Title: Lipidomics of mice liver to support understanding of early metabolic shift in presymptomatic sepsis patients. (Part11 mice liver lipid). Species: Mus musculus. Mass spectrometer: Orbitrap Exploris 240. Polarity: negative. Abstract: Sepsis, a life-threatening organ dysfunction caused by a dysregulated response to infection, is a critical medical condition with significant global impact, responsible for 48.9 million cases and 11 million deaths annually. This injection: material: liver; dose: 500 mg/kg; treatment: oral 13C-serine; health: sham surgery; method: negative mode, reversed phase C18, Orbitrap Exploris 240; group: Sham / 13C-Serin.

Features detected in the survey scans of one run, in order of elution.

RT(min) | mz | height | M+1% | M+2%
4.05 | 885.488 | 1.1e5 | 49 | -
4.07 | 257.819 | 1.1e5 | - | -
4.08 | 219.845 | 3.4e5 | - | -
4.08 | 903.151 | 9.2e4 | - | -
4.09 | 655.159 | 3.4e5 | 53 | 36
4.09 | 249.978 | 1.1e5 | - | -
4.09 | 255.822 | 1.1e5 | - | -
4.10 | 256.955 | 6.9e5 | - | -
4.10 | 818.065 | 5.1e5 | 73 | 83
4.10 | 810.034 | 3.9e5 | 58 | 44
4.10 | 808.036 | 3.4e5 | 63 | -
4.10 | 604.461 | 3.2e5 | 39 | -
4.10 | 221.842 | 2.4e5 | - | -
4.10 | 828.095 | 1.9e5 | 74 | 56
4.10 | 215.868 | 1.3e5 | - | -
4.10 | 235.926 | 1.3e5 | - | -
4.10 | 510.197 | 1.1e5 | - | -
4.10 | 217.865 | 9.7e4 | - | -
4.10 | 461.116 | 9.3e4 | 37 | 31
4.11 | 223.028 | 3.9e5 | - | -
4.11 | 431.032 | 2.5e5 | 42 | 26
4.11 | 803.141 | 2.3e5 | 37 | -
4.11 | 297.047 | 2.3e5 | - | -
4.11 | 521.082 | 1.8e5 | 47 | 30
4.11 | 719.149 | 1.4e5 | 62 | 65
4.12 | 764.550 | 1.4e5 | 55 | -
4.12 | 745.117 | 1.1e5 | - | -
4.12 | 746.118 | 8.7e4 | - | -
4.15 | 758.080 | 2.6e5 | 58 | 67
4.15 | 711.161 | 2.5e5 | 55 | 41
4.15 | 815.081 | 1.1e5 | 72 | 64
4.15 | 753.208 | 8.8e4 | 60 | 39
4.16 | 748.052 | 5.3e5 | 52 | 86
4.16 | 740.021 | 1.7e5 | 48 | 54
4.16 | 738.023 | 1.2e5 | - | -
4.16 | 744.048 | 8.8e4 | 61 | 76
4.18 | 727.122 | 1.8e5 | - | -
4.18 | 803.103 | 1.7e5 | 74 | 75
4.20 | 205.840 | 2.1e5 | - | -
4.25 | 604.461 | 9.0e4 | 35 | -
